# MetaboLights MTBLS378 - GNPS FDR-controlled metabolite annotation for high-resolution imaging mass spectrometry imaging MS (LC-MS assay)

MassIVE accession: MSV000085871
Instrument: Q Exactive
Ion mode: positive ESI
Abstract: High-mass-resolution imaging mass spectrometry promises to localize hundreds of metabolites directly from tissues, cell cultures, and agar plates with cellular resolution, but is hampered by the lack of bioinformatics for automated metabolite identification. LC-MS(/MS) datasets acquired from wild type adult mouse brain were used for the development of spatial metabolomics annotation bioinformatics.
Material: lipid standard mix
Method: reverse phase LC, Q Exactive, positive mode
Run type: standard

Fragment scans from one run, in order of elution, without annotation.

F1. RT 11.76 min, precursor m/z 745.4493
184.073(999)
86.097(157)
745.450(122)
185.077(70)
125.000(65)
60.082(35)
104.107(25)
87.100(18)

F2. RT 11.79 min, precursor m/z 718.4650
184.073(999)
718.464(232)
86.097(123)
603.535(60)
125.000(57)
185.077(38)
60.082(25)
104.107(15)
67.055(11)
95.086(11)

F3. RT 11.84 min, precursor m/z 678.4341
184.073(999)
678.438(180)
86.097(121)
125.000(63)
185.077(38)
60.082(29)
660.420(26)
644.433(19)
104.107(18)
186.078(15)

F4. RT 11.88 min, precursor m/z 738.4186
184.073(999)
738.424(211)
86.097(106)
125.000(50)
60.082(24)
104.107(23)
185.077(19)
720.416(14)
222.089(12)

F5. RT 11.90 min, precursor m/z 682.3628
682.361(999)
184.073(602)
581.244(113)
86.097(107)
525.181(74)
637.303(57)
393.087(54)
125.000(44)
337.024(38)
185.076(37)
469.120(26)
60.082(26)
673.418(18)
57.071(15)

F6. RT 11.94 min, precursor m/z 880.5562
184.073(999)
880.552(211)
86.097(124)
185.077(68)
125.000(54)
862.539(23)
104.107(21)
186.078(20)

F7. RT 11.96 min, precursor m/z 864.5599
184.073(999)
864.559(306)
86.097(112)
125.000(50)
60.082(22)
185.077(22)
104.107(14)

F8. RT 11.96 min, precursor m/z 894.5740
184.074(999)
86.097(119)
125.000(53)
876.557(46)
185.077(24)
104.107(22)
860.561(16)
222.089(10)

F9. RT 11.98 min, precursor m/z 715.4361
184.073(999)
86.097(159)
185.077(87)
125.000(53)
104.107(31)
60.082(20)

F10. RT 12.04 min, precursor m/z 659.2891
184.073(999)
659.285(615)
86.097(130)
70.955(83)
125.000(64)
60.082(38)
185.077(36)
69.046(22)
104.108(13)
58.066(11)

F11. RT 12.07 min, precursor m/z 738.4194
184.073(999)
738.429(175)
86.097(117)
125.000(40)
60.082(25)
104.107(19)
185.077(14)
222.089(12)
686.401(11)

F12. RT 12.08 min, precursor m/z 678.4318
184.073(999)
86.097(139)
185.077(62)
660.425(50)
125.000(44)
104.107(28)
60.082(26)
186.078(24)
644.428(11)

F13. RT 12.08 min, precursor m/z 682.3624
184.073(999)
682.354(515)
86.097(159)
125.000(66)
185.077(57)
581.244(51)
525.174(32)
104.108(32)
60.082(27)
672.913(26)
637.297(25)
337.022(21)
393.084(12)
69.046(11)

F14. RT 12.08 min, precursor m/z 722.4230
184.073(999)
722.424(270)
86.097(112)
125.000(47)
104.107(21)
60.082(20)
222.089(17)
704.415(17)
71.034(14)
185.077(14)
566.306(11)

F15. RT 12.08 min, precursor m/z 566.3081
184.073(999)
566.308(536)
86.097(110)
125.000(38)
60.082(25)

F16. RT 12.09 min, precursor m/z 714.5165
184.073(999)
86.097(130)
125.000(57)
185.077(40)
67.055(36)
81.071(30)
93.070(26)
60.082(26)
95.086(21)
104.108(21)
227.128(20)
109.101(19)
351.253(16)
91.054(15)

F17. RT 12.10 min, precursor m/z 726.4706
184.073(999)
726.469(232)
86.097(138)
125.000(52)
185.077(29)
60.082(28)
104.107(19)
186.078(10)

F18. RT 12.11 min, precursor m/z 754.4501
184.073(999)
754.451(147)
86.097(123)
125.000(54)
185.077(38)
60.082(25)
104.107(22)
222.089(12)

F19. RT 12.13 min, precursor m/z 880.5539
184.073(999)
880.554(208)
86.097(119)
185.077(57)
125.000(53)
104.107(20)
186.078(19)
862.542(14)

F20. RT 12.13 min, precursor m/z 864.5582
184.073(999)
864.559(308)
86.097(109)
125.000(47)
185.077(27)
60.082(20)
104.107(14)

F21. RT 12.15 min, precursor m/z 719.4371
184.073(999)
86.097(157)
719.442(101)
125.000(82)
604.537(80)
185.077(56)
60.082(38)
104.107(27)
710.428(19)
95.086(17)
81.071(11)

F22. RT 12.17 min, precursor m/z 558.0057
184.073(999)
558.008(198)
86.097(172)
70.966(113)
125.000(76)
70.962(69)
552.008(58)
185.077(25)
69.045(18)
293.148(18)
552.338(18)
541.006(14)
104.107(13)
55.055(12)

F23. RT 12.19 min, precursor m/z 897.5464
184.073(999)
86.097(139)
897.556(110)
185.077(83)
125.000(59)
104.107(30)
879.554(19)
186.078(17)
87.100(11)
71.073(11)
888.542(10)

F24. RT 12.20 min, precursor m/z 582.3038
184.073(999)
582.303(469)
86.097(113)
125.000(42)
60.081(21)
69.045(17)
185.077(15)

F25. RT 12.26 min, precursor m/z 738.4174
184.073(999)
86.097(107)
125.000(50)
60.082(27)
104.107(20)
185.077(19)

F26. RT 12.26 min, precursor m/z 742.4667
184.073(999)
742.461(155)
86.097(142)
125.000(57)
185.077(37)
60.082(35)
104.108(18)
186.078(10)

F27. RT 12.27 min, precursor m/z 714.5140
184.073(999)
86.097(132)
125.000(51)
81.071(49)
67.055(46)
93.070(35)
227.128(32)
283.263(29)
185.077(28)
79.055(28)
95.086(27)
109.101(27)
107.086(26)
104.107(25)

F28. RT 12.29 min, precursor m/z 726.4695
184.073(999)
726.468(261)
86.097(127)
125.000(58)
60.082(29)
185.077(21)
104.107(19)

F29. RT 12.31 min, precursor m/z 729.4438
184.073(999)
86.097(158)
185.077(80)
125.000(58)
60.081(31)
186.078(11)

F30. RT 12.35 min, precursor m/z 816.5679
184.073(999)
86.097(135)
816.559(101)
185.077(91)
798.556(69)
125.000(55)
186.078(33)
60.082(29)
104.107(22)
780.545(18)
87.100(12)

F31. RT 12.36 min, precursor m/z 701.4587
184.073(999)
701.456(257)
86.097(151)
185.077(65)
125.000(55)
104.107(34)
60.081(32)
603.540(24)
89.060(22)
613.375(21)
317.210(20)

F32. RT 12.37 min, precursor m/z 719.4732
184.073(999)
719.469(293)
86.097(143)
604.539(89)
125.000(72)
185.077(58)
60.082(39)
543.291(30)
104.107(28)
631.381(28)
303.158(18)
83.086(17)
67.055(13)

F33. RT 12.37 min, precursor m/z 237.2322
237.232(999)
72.195(314)
69.046(140)
130.554(60)
116.289(59)
63.777(54)
57.424(50)
94.295(47)

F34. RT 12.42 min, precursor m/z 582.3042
184.073(999)
582.302(356)
86.097(122)
125.000(51)
71.102(47)
185.077(31)
69.046(27)
60.082(24)

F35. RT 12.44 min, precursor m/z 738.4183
184.073(999)
738.427(169)
86.097(135)
125.000(53)
60.082(39)
185.077(25)
104.107(25)

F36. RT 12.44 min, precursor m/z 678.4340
184.073(999)
678.438(139)
86.097(115)
660.423(73)
125.000(52)
185.077(37)
644.428(36)
60.082(24)
643.458(23)
104.107(17)
186.078(11)

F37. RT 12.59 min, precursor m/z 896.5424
184.074(999)
86.097(134)
896.555(132)
125.000(58)
185.077(50)
104.108(27)
878.539(18)
186.078(13)

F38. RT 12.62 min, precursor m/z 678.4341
184.073(999)
86.097(123)
678.437(118)
660.424(91)
125.000(54)
644.428(49)
71.074(25)
60.082(21)
185.077(21)
643.458(20)
104.108(19)
642.414(11)

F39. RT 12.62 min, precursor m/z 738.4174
184.073(999)
738.426(158)
86.097(119)
125.000(53)
60.082(30)
185.077(25)
104.107(17)
720.412(12)

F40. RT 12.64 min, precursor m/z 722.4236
184.073(999)
722.424(268)
86.097(102)
125.000(48)
104.107(22)
60.082(22)
222.089(19)
566.308(15)
704.412(13)
71.029(11)

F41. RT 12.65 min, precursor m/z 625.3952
184.073(999)
218.019(362)
625.393(281)
86.097(176)
185.077(74)
125.000(57)
104.108(47)
60.082(33)
69.046(14)

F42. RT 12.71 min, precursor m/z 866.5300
184.073(999)
866.530(281)
86.097(126)
125.000(53)
60.082(22)
185.077(20)
104.107(17)

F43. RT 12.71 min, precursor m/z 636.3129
184.073(999)
636.311(225)
86.097(132)
125.000(56)
104.107(36)
185.078(32)
60.082(29)
71.102(12)

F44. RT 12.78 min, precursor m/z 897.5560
184.073(999)
86.097(137)
185.077(92)
125.000(66)
104.107(25)
71.021(17)
879.543(11)
87.100(11)

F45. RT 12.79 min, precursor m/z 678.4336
184.073(999)
678.435(171)
86.097(104)
660.424(77)
644.428(51)
125.000(50)
104.107(23)
222.090(22)
60.082(21)
643.458(20)
185.076(12)
58.066(12)
642.414(10)

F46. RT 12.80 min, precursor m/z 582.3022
184.073(999)
582.303(358)
86.097(118)
125.000(44)
576.041(39)
185.077(34)
69.046(26)
60.082(23)
576.381(21)

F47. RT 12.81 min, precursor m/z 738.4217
184.073(999)
738.423(172)
86.097(116)
125.000(50)
60.082(35)
185.077(28)
104.107(18)
720.409(15)
222.090(12)

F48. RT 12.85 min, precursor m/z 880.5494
184.073(999)
86.097(128)
880.551(110)
185.077(79)
125.000(58)
104.107(27)
186.078(20)
862.541(18)
87.100(11)
222.089(11)

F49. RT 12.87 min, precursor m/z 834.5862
184.073(999)
86.097(142)
834.579(114)
185.077(88)
125.000(62)
186.078(39)
60.082(31)
104.107(26)
87.100(12)

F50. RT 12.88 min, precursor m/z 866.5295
184.073(999)
866.531(328)
86.097(117)
125.000(54)
60.082(25)
104.107(16)
185.077(12)

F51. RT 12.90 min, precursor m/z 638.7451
184.073(999)
86.097(134)
125.000(74)
185.077(50)
60.082(30)
69.046(25)
104.108(24)

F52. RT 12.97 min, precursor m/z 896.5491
184.073(999)
86.097(133)
125.000(64)
185.077(47)
104.107(24)
878.547(17)
186.078(12)
71.074(11)

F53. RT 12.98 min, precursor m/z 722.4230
184.073(999)
722.424(266)
86.097(101)
125.000(47)
704.412(31)
60.082(24)
104.107(24)
222.088(16)
688.416(14)
690.472(11)
185.077(11)

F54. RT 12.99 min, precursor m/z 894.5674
184.073(999)
86.097(124)
125.000(63)
185.077(37)
104.107(25)
876.547(16)
71.074(15)
885.556(11)

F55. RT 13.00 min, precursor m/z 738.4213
184.073(999)
738.423(171)
86.097(128)
125.000(46)
60.082(29)
104.107(28)
185.076(26)
720.414(12)
222.089(11)

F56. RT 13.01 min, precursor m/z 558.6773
184.073(999)
86.097(158)
558.680(120)
125.000(111)
553.009(101)
460.355(70)
552.673(65)
69.046(47)
185.077(26)
60.082(22)
334.247(20)
547.339(14)
469.477(14)
547.690(13)

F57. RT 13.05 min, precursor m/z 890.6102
184.073(999)
890.614(267)
86.097(123)
125.000(57)
185.077(19)
104.108(15)

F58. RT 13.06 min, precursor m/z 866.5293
184.073(999)
866.530(279)
86.097(130)
125.000(60)
185.077(23)
60.082(22)
104.107(17)

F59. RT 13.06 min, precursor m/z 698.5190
184.073(999)
86.097(151)
125.000(64)
185.077(46)
81.070(42)
60.082(34)
67.055(33)
104.107(26)
227.128(26)
95.086(22)
351.253(21)
109.102(20)
69.071(16)
353.269(10)

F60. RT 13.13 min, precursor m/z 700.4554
184.073(999)
700.454(316)
86.097(113)
125.000(57)
60.082(23)
104.107(21)
185.077(10)

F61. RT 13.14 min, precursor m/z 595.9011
184.073(999)
86.097(152)
595.896(105)
125.000(62)
185.077(40)
60.082(38)
590.041(34)
104.107(29)
69.046(29)
239.140(23)
395.253(16)
589.377(12)
496.339(10)

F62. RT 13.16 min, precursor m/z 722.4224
184.073(999)
722.424(263)
86.097(100)
125.000(49)
104.107(25)
60.082(21)
704.413(16)
185.077(15)
222.089(14)

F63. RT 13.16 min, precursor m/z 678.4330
184.073(999)
678.435(252)
86.097(113)
125.000(48)
660.423(46)
104.107(31)
644.427(30)
60.082(26)
222.089(14)
185.077(12)

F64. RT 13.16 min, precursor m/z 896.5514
184.073(999)
86.097(134)
896.562(130)
125.000(63)
185.077(46)
104.107(30)
878.545(20)
887.567(10)

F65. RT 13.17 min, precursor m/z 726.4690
184.073(999)
726.464(177)
86.097(134)
125.000(56)
185.077(50)
60.082(35)
104.107(21)

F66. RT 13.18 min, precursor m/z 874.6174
184.073(999)
874.623(174)
86.097(137)
125.000(59)
185.077(30)
104.107(21)

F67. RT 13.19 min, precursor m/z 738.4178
184.073(999)
738.424(158)
86.097(110)
125.000(50)
60.082(26)
185.077(23)
104.107(20)
720.399(12)

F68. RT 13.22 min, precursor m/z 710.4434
184.073(999)
86.097(129)
710.434(110)
125.000(59)
185.077(56)
104.108(37)
60.082(28)
71.990(26)
71.986(12)
692.418(11)
701.421(11)
676.406(10)

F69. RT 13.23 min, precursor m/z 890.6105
184.073(999)
890.612(341)
86.097(107)
125.000(50)
104.107(15)

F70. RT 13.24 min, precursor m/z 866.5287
184.073(999)
866.531(296)
86.097(124)
125.000(54)
60.082(24)
104.107(17)
185.077(13)

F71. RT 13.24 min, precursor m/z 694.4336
184.073(999)
86.097(138)
694.434(124)
125.000(76)
185.076(53)
60.082(43)
69.045(12)
104.107(11)

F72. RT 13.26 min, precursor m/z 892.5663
184.073(999)
185.077(132)
86.097(128)
125.000(58)
186.078(42)
104.107(21)
87.100(13)

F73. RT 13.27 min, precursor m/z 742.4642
184.073(999)
742.468(152)
86.097(137)
125.000(62)
185.077(34)
60.082(31)
104.108(23)

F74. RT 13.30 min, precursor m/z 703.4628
184.073(999)
703.465(382)
86.097(126)
125.000(52)
447.335(50)
264.269(29)
60.082(28)
104.107(23)
615.387(22)
185.077(21)
527.299(14)

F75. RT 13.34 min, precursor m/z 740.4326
184.073(999)
740.442(197)
86.097(118)
125.000(59)
185.077(41)
60.082(39)
104.107(23)

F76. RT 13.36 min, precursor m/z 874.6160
184.073(999)
874.618(294)
86.097(127)
125.000(57)
104.107(20)

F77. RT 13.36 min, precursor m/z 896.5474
184.073(999)
86.097(142)
125.000(64)
185.077(43)
713.533(37)
104.107(27)
878.547(23)
887.567(12)
186.078(10)

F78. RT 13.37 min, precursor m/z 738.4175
184.073(999)
738.423(166)
86.097(106)
125.000(48)
60.082(28)
185.077(25)
104.107(25)

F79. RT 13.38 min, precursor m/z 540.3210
442.344(999)
184.073(252)
280.264(109)
168.138(55)
89.060(52)
298.275(48)
86.097(45)
102.055(28)
133.086(19)
104.108(15)
109.102(15)
238.253(14)
522.354(13)
251.238(12)

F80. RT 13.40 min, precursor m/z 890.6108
184.073(999)
890.612(376)
86.097(110)
125.000(49)
104.107(16)

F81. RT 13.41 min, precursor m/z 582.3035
184.073(999)
582.303(364)
86.097(134)
125.000(52)
71.971(33)
185.077(31)
576.040(26)
69.046(23)
60.082(14)
576.374(12)

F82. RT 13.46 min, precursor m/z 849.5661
184.073(999)
86.097(146)
849.562(136)
185.077(130)
125.000(64)
186.078(55)
60.082(30)
831.550(26)
104.107(22)
87.100(16)
815.553(12)
797.542(11)
71.074(10)

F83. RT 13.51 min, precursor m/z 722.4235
184.073(999)
722.424(291)
86.097(104)
125.000(45)
104.107(28)
60.082(26)
222.089(19)
566.307(12)
622.332(12)

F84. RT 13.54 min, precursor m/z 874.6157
184.073(999)
874.618(286)
86.097(128)
125.000(58)
104.107(19)
185.077(16)

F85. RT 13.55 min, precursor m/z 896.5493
184.073(999)
86.097(145)
125.000(65)
185.077(50)
713.531(32)
104.107(26)
878.548(20)
71.074(11)
186.078(11)
887.566(10)

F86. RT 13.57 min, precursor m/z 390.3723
390.372(999)
264.269(659)
168.138(50)
93.071(35)
71.087(28)
81.070(28)
300.143(25)
99.864(23)

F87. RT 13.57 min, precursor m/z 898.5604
184.073(999)
86.097(140)
125.000(71)
185.077(48)
104.107(22)
186.078(12)
71.074(11)

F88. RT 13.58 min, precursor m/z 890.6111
184.073(999)
890.612(353)
86.097(113)
125.000(50)
104.107(15)

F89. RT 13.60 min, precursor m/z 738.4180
184.073(999)
738.418(180)
86.097(121)
125.000(48)
60.082(29)
185.077(23)
104.107(20)
720.411(17)
71.025(16)
71.021(14)
222.088(11)

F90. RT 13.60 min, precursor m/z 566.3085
184.073(999)
566.308(573)
86.097(104)
125.000(34)
60.081(18)

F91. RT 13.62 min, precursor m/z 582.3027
184.073(999)
582.304(335)
86.097(121)
71.062(82)
125.000(45)
69.046(37)
185.077(28)
60.082(27)
576.039(22)
104.108(14)
239.139(11)
